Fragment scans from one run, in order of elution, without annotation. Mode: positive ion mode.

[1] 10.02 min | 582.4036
[(582.4028 : 100) | (299.1411 : 11) | (123.0415 : 2) | (284.8126 : 2) | (311.2945 : 2) | (209.0809 : 2) | (579.6601 : 1) | (579.3480 : 1) | (249.1065 : 1)]

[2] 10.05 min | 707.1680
[(707.1677 : 100) | (355.0691 : 7) | (357.0669 : 6) | (356.0694 : 5) | (431.0853 : 4) | (223.0636 : 4) | (299.0622 : 3) | (301.0579 : 3) | (361.0246 : 3) | (225.0607 : 3) | (359.0289 : 2) | (358.0677 : 2) | (286.0102 : 2) | (281.0510 : 2) | (343.0121 : 2) | (300.0615 : 2) | (285.0100 : 2) | (429.0927 : 2) | (373.0985 : 2) | (268.9915 : 1) | (342.0165 : 1) | (224.0615 : 1) | (705.4914 : 1) | (372.1007 : 1) | (430.0864 : 1) | (73.0470 : 1) | (287.0073 : 1) | (359.0798 : 1)]

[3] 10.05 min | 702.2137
[(355.0705 : 100) | (299.0622 : 45) | (223.0635 : 40) | (371.1009 : 37) | (359.0280 : 35) | (356.0685 : 31) | (357.0675 : 27) | (429.0874 : 25) | (341.0177 : 24) | (281.0526 : 23) | (285.0101 : 21) | (266.9995 : 18) | (297.0859 : 16) | (430.0874 : 16) | (149.0456 : 14) | (360.0304 : 13) | (372.1012 : 12) | (300.0637 : 11) | (225.0443 : 10) | (167.0556 : 9) | (282.0512 : 9) | (431.0920 : 7) | (361.0230 : 7) | (224.0631 : 7) | (445.1184 : 7) | (286.0117 : 7) | (73.0488 : 6) | (343.0133 : 6)]

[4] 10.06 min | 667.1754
[(359.0284 : 100) | (341.0190 : 63) | (355.0700 : 31) | (149.0449 : 28) | (361.0264 : 26) | (429.0894 : 26) | (225.0431 : 25) | (239.0950 : 24) | (360.0268 : 20) | (311.2961 : 17) | (299.0622 : 16) | (356.0705 : 16) | (167.0552 : 15) | (285.0089 : 15) | (221.0857 : 14) | (342.0185 : 14) | (430.0894 : 14) | (207.0325 : 11) | (281.0515 : 10) | (343.0128 : 10) | (147.0647 : 9) | (266.9987 : 9) | (357.0688 : 9) | (73.0488 : 9) | (324.9856 : 7) | (286.0089 : 6) | (431.0870 : 6) | (267.9971 : 6)]

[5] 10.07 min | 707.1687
[(707.1688 : 100) | (357.0681 : 12) | (355.0720 : 9) | (223.0643 : 7) | (299.0649 : 5) | (356.0704 : 5) | (281.0523 : 4) | (361.0290 : 4) | (285.0084 : 4) | (431.0890 : 3) | (359.0274 : 3) | (301.0568 : 3) | (341.0198 : 3) | (283.0474 : 3) | (224.0652 : 3) | (287.0061 : 2) | (225.0649 : 2) | (343.0148 : 2) | (371.1032 : 2) | (373.0981 : 2) | (429.0927 : 2) | (358.0672 : 2) | (300.0659 : 2) | (286.0105 : 2) | (167.0559 : 2) | (149.0453 : 2) | (267.0056 : 2) | (372.1041 : 2)]

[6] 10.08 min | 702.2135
[(355.0701 : 100) | (299.0623 : 44) | (223.0634 : 35) | (359.0287 : 35) | (285.0097 : 30) | (356.0718 : 28) | (371.1012 : 26) | (341.0181 : 22) | (357.0689 : 20) | (225.0445 : 19) | (429.0888 : 19) | (281.0505 : 17) | (266.9995 : 15) | (300.0631 : 13) | (360.0269 : 12) | (297.0819 : 10) | (224.0654 : 10) | (361.0278 : 9) | (149.0460 : 9) | (372.1017 : 9) | (286.0114 : 9) | (430.0887 : 9) | (445.1241 : 8) | (207.0318 : 8) | (167.0533 : 7) | (282.0495 : 7) | (373.0959 : 6) | (342.0209 : 6)]

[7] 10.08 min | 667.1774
[(359.0292 : 100) | (341.0168 : 78) | (360.0281 : 43) | (355.0702 : 37) | (311.2967 : 35) | (149.0452 : 33) | (429.0865 : 33) | (342.0176 : 27) | (225.0408 : 25) | (239.0943 : 22) | (281.0547 : 19) | (285.0089 : 19) | (147.0659 : 17) | (356.0734 : 17) | (266.9968 : 17) | (361.0345 : 17) | (299.0622 : 17) | (123.0429 : 16) | (431.0913 : 16) | (343.0140 : 14) | (167.0554 : 14) | (300.0654 : 14) | (226.0411 : 11) | (430.0837 : 11) | (475.0030 : 11) | (286.0099 : 10) | (80.9478 : 10) | (197.0776 : 9)]

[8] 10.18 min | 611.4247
[(611.4239 : 100) | (609.3436 : 11) | (283.2603 : 10) | (355.0718 : 8) | (197.0780 : 6) | (285.0088 : 6) | (137.0558 : 4) | (225.0440 : 4) | (356.0698 : 4) | (311.3032 : 4) | (223.0618 : 4) | (357.0680 : 4)]

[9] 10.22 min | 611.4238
[(611.4230 : 100) | (283.2643 : 5) | (609.4038 : 3) | (355.0716 : 2) | (609.3527 : 2) | (123.0417 : 2) | (181.0836 : 1) | (193.0829 : 1) | (284.8139 : 1) | (137.0604 : 1) | (317.1833 : 1) | (311.2908 : 1)]

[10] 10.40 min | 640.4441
[(640.4442 : 100) | (283.2665 : 6) | (311.2918 : 5) | (284.2643 : 4) | (355.0737 : 3) | (284.8187 : 3) | (80.9487 : 3) | (195.1048 : 3) | (309.1703 : 2) | (638.6169 : 2) | (379.2227 : 2)]

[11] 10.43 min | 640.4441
[(640.4435 : 100) | (283.2650 : 3) | (638.6067 : 3) | (355.0685 : 2) | (311.2971 : 2) | (409.2259 : 1) | (99.0429 : 1) | (637.3906 : 1) | (205.1213 : 1) | (237.1089 : 1) | (137.0556 : 1) | (209.0805 : 1) | (80.9518 : 1) | (81.0727 : 1) | (235.1324 : 1)]

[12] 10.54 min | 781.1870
[(781.1880 : 100) | (355.0706 : 12) | (357.0686 : 9) | (356.0697 : 8) | (299.0641 : 5) | (300.0613 : 5) | (223.0649 : 4) | (359.0302 : 4) | (371.1024 : 4) | (301.0631 : 3) | (281.0519 : 3) | (360.0306 : 2) | (285.0114 : 2) | (358.0647 : 2) | (431.0919 : 2) | (361.0213 : 2) | (341.0201 : 2) | (373.0909 : 2) | (286.0124 : 2) | (372.0977 : 2) | (167.0546 : 2) | (224.0642 : 1) | (447.1137 : 1) | (225.0425 : 1) | (266.9940 : 1) | (430.0931 : 1) | (297.0793 : 1) | (343.0178 : 1)]

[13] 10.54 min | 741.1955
[(299.0612 : 100) | (281.0515 : 74) | (359.0292 : 48) | (149.0455 : 44) | (341.0170 : 40) | (239.0953 : 37) | (415.0373 : 37) | (300.0635 : 34) | (355.0709 : 26) | (221.0843 : 24) | (147.0648 : 24) | (225.0428 : 23) | (167.0552 : 19) | (282.0515 : 18) | (344.9756 : 14) | (429.0863 : 14) | (301.0597 : 14) | (503.1095 : 14) | (360.0294 : 13) | (361.0262 : 12) | (342.0190 : 12) | (283.0500 : 12) | (343.0164 : 11) | (267.0009 : 9) | (285.0061 : 8) | (356.0692 : 8) | (326.9674 : 7) | (417.0365 : 7)]

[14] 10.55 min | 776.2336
[(355.0704 : 100) | (356.0707 : 43) | (223.0639 : 39) | (371.1021 : 36) | (359.0297 : 34) | (299.0614 : 33) | (429.0888 : 31) | (357.0670 : 29) | (341.0170 : 23) | (281.0536 : 19) | (285.0086 : 18) | (360.0305 : 12) | (297.0798 : 12) | (300.0622 : 12) | (266.9992 : 11) | (372.1051 : 11) | (342.0193 : 10) | (430.0869 : 10) | (225.0470 : 10) | (149.0444 : 9) | (207.0343 : 9) | (358.0736 : 8) | (373.1014 : 8) | (286.0136 : 8) | (167.0553 : 7) | (415.0349 : 7) | (431.0901 : 7) | (445.1192 : 6)]

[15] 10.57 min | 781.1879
[(781.1890 : 100) | (355.0717 : 8) | (299.0620 : 8) | (357.0675 : 8) | (356.0720 : 7) | (301.0565 : 5) | (431.0855 : 4) | (223.0626 : 4) | (372.1017 : 4) | (373.0996 : 4) | (361.0250 : 3) | (359.0336 : 3) | (285.0109 : 3) | (358.0689 : 3) | (225.0611 : 3) | (282.0462 : 3) | (73.0476 : 3) | (300.0674 : 3) | (360.0273 : 2) | (283.0501 : 2) | (297.0838 : 2) | (341.0193 : 2) | (123.0429 : 2) | (266.9982 : 2) | (371.1030 : 2) | (429.0900 : 2) | (430.0875 : 2) | (374.0967 : 2)]

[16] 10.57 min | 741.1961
[(299.0615 : 100) | (359.0298 : 51) | (281.0510 : 43) | (415.0365 : 33) | (149.0452 : 33) | (239.0951 : 28) | (341.0190 : 25) | (167.0549 : 24) | (355.0696 : 24) | (225.0431 : 23) | (300.0616 : 22) | (147.0663 : 22) | (221.0855 : 18) | (360.0314 : 14) | (282.0534 : 13) | (73.0471 : 11) | (429.0886 : 10) | (266.9980 : 10) | (361.0302 : 10) | (301.0591 : 9) | (344.9790 : 9) | (285.0113 : 9) | (326.9708 : 8) | (430.0934 : 8) | (356.0670 : 8) | (342.0167 : 7) | (345.9773 : 7) | (240.0961 : 7)]

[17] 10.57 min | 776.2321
[(355.0712 : 100) | (299.0619 : 50) | (371.1009 : 42) | (359.0283 : 42) | (356.0713 : 35) | (223.0650 : 34) | (429.0897 : 26) | (281.0548 : 23) | (285.0111 : 19) | (357.0661 : 19) | (341.0183 : 19) | (225.0449 : 15) | (224.0640 : 15) | (372.1040 : 13) | (301.0637 : 11) | (342.0178 : 11) | (300.0599 : 10) | (266.9978 : 10) | (149.0478 : 10) | (297.0821 : 9) | (430.0895 : 8) | (445.1159 : 8) | (207.0309 : 7) | (360.0225 : 7) | (282.0560 : 7) | (373.0726 : 6) | (431.0847 : 6) | (447.1245 : 5)]

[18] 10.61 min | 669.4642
[(669.4659 : 100) | (311.2969 : 10) | (284.8136 : 6) | (123.0424 : 3) | (666.6338 : 3) | (667.3734 : 3) | (194.1072 : 3) | (165.9235 : 2) | (195.0999 : 2) | (311.1556 : 2) | (163.0754 : 2)]

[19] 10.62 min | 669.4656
[(669.4662 : 100) | (311.2979 : 7) | (123.0418 : 6) | (137.0586 : 5) | (666.6362 : 4) | (284.8117 : 4) | (190.9029 : 3) | (209.0800 : 2) | (267.1200 : 2) | (197.0776 : 2) | (355.0800 : 2) | (80.9488 : 2) | (323.1422 : 2) | (313.1552 : 2)]

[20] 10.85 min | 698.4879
[(698.4855 : 100) | (190.9031 : 5) | (237.1147 : 3) | (197.0780 : 3) | (181.0814 : 3) | (191.9075 : 2) | (123.0420 : 2) | (209.0762 : 2) | (137.0570 : 2) | (191.0711 : 2) | (224.1035 : 2) | (341.1534 : 2)]

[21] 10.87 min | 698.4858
[(698.4847 : 100) | (123.0413 : 4) | (181.0840 : 4) | (209.0816 : 3) | (223.0571 : 3) | (311.1467 : 3) | (197.0792 : 2) | (223.0993 : 2) | (329.1562 : 2) | (309.1636 : 2) | (190.9022 : 2) | (211.0963 : 2) | (193.0821 : 2) | (309.1333 : 2)]

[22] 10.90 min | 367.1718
[(123.0405 : 100) | (223.0958 : 57) | (193.0840 : 50) | (237.1095 : 48) | (123.0819 : 48) | (367.1748 : 47) | (179.0732 : 47) | (365.1541 : 44) | (221.1120 : 40) | (298.3078 : 40) | (309.1299 : 40) | (135.0788 : 39)]

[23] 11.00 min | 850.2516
[(355.0702 : 100) | (356.0704 : 35) | (359.0305 : 34) | (371.1020 : 33) | (299.0620 : 27) | (357.0677 : 25) | (223.0627 : 23) | (429.0878 : 21) | (281.0523 : 17) | (372.1018 : 16) | (285.0097 : 15) | (373.0905 : 12) | (266.9997 : 12) | (445.1218 : 12) | (360.0308 : 11) | (341.0165 : 11) | (430.0893 : 10) | (297.0834 : 7) | (225.0414 : 6) | (73.0489 : 6) | (415.0387 : 6) | (224.0632 : 6) | (300.0637 : 6) | (149.0448 : 6) | (286.0097 : 6) | (147.0663 : 5) | (342.0167 : 5) | (221.0843 : 4)]

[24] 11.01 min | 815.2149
[(355.0703 : 100) | (299.0628 : 41) | (356.0708 : 38) | (285.0103 : 34) | (239.0962 : 32) | (281.0528 : 30) | (149.0452 : 27) | (221.0847 : 26) | (359.0293 : 20) | (300.0614 : 19) | (415.0364 : 17) | (357.0663 : 17) | (167.0564 : 13) | (342.0193 : 12) | (341.0195 : 10) | (344.9771 : 10) | (240.0981 : 9) | (147.0656 : 8) | (326.9633 : 8) | (295.1055 : 8) | (225.0442 : 8) | (73.0473 : 7) | (267.0026 : 7) | (429.0832 : 7) | (503.1112 : 7) | (400.9802 : 7) | (430.0891 : 6) | (207.0355 : 6)]

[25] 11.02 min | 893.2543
[(355.0697 : 100) | (356.0685 : 38) | (359.0312 : 27) | (299.0620 : 27) | (429.0898 : 26) | (371.1011 : 25) | (341.0207 : 23) | (149.0455 : 18) | (223.0636 : 17) | (357.0679 : 16) | (285.0114 : 13) | (372.0982 : 13) | (281.0517 : 12) | (239.0948 : 11) | (297.0820 : 10) | (221.0844 : 10) | (360.0295 : 10) | (358.0711 : 9) | (431.0856 : 9) | (415.0313 : 8) | (430.0883 : 8) | (361.0276 : 7) | (225.0423 : 7) | (445.1238 : 7) | (373.0911 : 6) | (416.0338 : 6) | (503.1133 : 6) | (266.9964 : 6)]

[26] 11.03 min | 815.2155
[(355.0714 : 100) | (299.0625 : 51) | (356.0706 : 35) | (239.0960 : 33) | (221.0832 : 29) | (281.0537 : 27) | (415.0390 : 21) | (285.0117 : 17) | (167.0548 : 17) | (359.0312 : 16) | (149.0437 : 15) | (300.0628 : 14) | (147.0666 : 13) | (240.0922 : 13) | (225.0431 : 12) | (267.0000 : 11) | (344.9794 : 11) | (357.0731 : 10) | (73.0476 : 10) | (341.0199 : 9) | (282.0482 : 6) | (416.0340 : 6) | (207.0335 : 6) | (360.0306 : 6) | (148.0668 : 6) | (301.0579 : 6) | (91.0564 : 6) | (150.0471 : 6)]

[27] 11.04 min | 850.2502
[(355.0704 : 100) | (356.0718 : 38) | (223.0647 : 36) | (371.1007 : 32) | (299.0634 : 27) | (359.0284 : 27) | (429.0853 : 26) | (357.0686 : 23) | (285.0097 : 19) | (430.0927 : 17) | (281.0517 : 15) | (341.0140 : 12) | (372.1028 : 12) | (297.0814 : 11) | (267.0063 : 11) | (445.1229 : 11) | (225.0428 : 9) | (300.0604 : 8) | (123.0393 : 8) | (361.0286 : 8) | (149.0440 : 7) | (360.0288 : 7) | (447.1143 : 6) | (342.0170 : 6) | (341.1535 : 6) | (239.0958 : 6) | (373.0959 : 6) | (73.0500 : 6)]

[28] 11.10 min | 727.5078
[(727.5068 : 100) | (123.0412 : 5) | (197.0785 : 3) | (253.1041 : 3) | (235.1322 : 3) | (255.1187 : 3) | (181.0834 : 3) | (211.0942 : 3) | (293.1362 : 3) | (725.4533 : 2) | (137.0583 : 2) | (173.1557 : 2) | (237.1094 : 2) | (341.1580 : 2) | (685.4401 : 2) | (223.0924 : 2) | (209.0797 : 2) | (351.1771 : 2) | (311.1482 : 2) | (295.1544 : 2) | (191.9071 : 2)]

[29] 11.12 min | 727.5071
[(727.5071 : 100) | (685.4335 : 4) | (123.0416 : 4) | (197.0768 : 3) | (249.1125 : 3) | (295.1493 : 3) | (329.1587 : 2) | (397.1845 : 2) | (193.0858 : 2) | (123.0860 : 2) | (253.1127 : 2) | (209.0754 : 2)]

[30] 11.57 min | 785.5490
[(785.5500 : 100) | (209.0784 : 9) | (197.0779 : 6) | (123.0414 : 6) | (253.1026 : 5) | (137.0564 : 4) | (783.1770 : 4) | (211.0924 : 4) | (238.1148 : 4) | (443.2238 : 4) | (283.1161 : 4) | (345.1612 : 4) | (782.1885 : 4) | (253.1367 : 3) | (385.1824 : 3) | (341.1552 : 3)]

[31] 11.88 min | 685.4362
[(685.4370 : 100)]

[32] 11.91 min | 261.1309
[(261.1309 : 100) | (189.0907 : 7) | (245.1554 : 7) | (230.8702 : 5) | (210.8848 : 5) | (164.1101 : 5)]

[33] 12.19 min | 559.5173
[(559.5179 : 100) | (123.0421 : 7) | (181.0841 : 6) | (179.0677 : 5) | (221.1146 : 4) | (137.0592 : 3) | (237.1092 : 3) | (557.3173 : 3) | (195.0983 : 3) | (197.0780 : 3) | (223.0937 : 3) | (239.0874 : 3) | (265.1037 : 3) | (557.2867 : 2) | (557.3928 : 2) | (309.1318 : 2) | (255.1188 : 2) | (337.1625 : 2) | (253.1418 : 2) | (557.4871 : 2) | (107.9667 : 2) | (269.1375 : 2) | (185.0546 : 2) | (249.1132 : 2) | (253.1044 : 2) | (336.1528 : 2)]

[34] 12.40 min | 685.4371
[(685.4363 : 100) | (123.0413 : 13) | (181.0827 : 10) | (197.0793 : 7) | (683.4369 : 6) | (137.0577 : 6) | (183.0613 : 6) | (223.0949 : 6) | (683.6316 : 6) | (327.1453 : 6) | (283.1120 : 5) | (209.0793 : 5) | (367.1726 : 5) | (683.3481 : 5) | (235.1304 : 5) | (267.1240 : 5) | (279.1186 : 5) | (193.0831 : 5) | (351.1441 : 4) | (172.9863 : 4) | (132.9892 : 4) | (216.9273 : 4) | (682.3457 : 4) | (255.1145 : 4) | (309.1596 : 4) | (165.0881 : 4) | (443.2217 : 4) | (381.1879 : 3)]

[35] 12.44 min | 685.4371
[(685.4377 : 100) | (209.0812 : 13) | (683.6299 : 11) | (197.0791 : 10) | (683.4454 : 9) | (211.0881 : 7) | (401.1800 : 7) | (329.1599 : 7) | (385.1837 : 6) | (123.0415 : 6) | (193.0849 : 5) | (249.1110 : 5) | (313.1649 : 5) | (223.0915 : 5) | (265.1064 : 5) | (319.1059 : 4) | (195.0998 : 4) | (682.5873 : 4) | (422.2300 : 4) | (253.1418 : 4) | (175.0343 : 4) | (381.1900 : 4) | (132.9853 : 4)]

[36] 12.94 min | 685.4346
[(685.4323 : 100) | (181.0832 : 16) | (197.0798 : 10) | (311.1448 : 8) | (137.0575 : 8) | (184.8874 : 7) | (205.0444 : 7) | (132.9866 : 6) | (683.6296 : 6) | (123.0437 : 6) | (329.1600 : 6) | (383.1959 : 6) | (195.0996 : 5) | (323.1539 : 5) | (183.0630 : 5) | (683.4336 : 5) | (138.0621 : 5) | (255.1243 : 5) | (293.1499 : 4) | (221.1143 : 4) | (249.1123 : 4) | (223.0952 : 4) | (395.2677 : 4) | (245.0847 : 4)]

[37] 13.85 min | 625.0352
[(622.0286 : 100) | (623.0312 : 18) | (540.0059 : 12) | (477.9889 : 4) | (558.0175 : 4) | (393.9710 : 3) | (475.9942 : 2) | (455.9885 : 2) | (541.0091 : 2) | (331.9540 : 1) | (415.9726 : 1) | (413.9770 : 1) | (351.9607 : 1)]

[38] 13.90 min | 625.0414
[(622.0286 : 100) | (623.0317 : 17) | (540.0062 : 10) | (477.9898 : 4) | (558.0164 : 3) | (475.9942 : 2) | (393.9698 : 2) | (455.9884 : 2) | (415.9726 : 2) | (541.0095 : 1) | (413.9768 : 1) | (331.9542 : 1)]

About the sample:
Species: Homo sapiens
Instrument: maXis
Preparation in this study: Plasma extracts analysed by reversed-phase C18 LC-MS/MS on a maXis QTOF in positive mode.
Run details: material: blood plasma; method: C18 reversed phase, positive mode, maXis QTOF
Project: ONR - Human-Plasma - QTOF
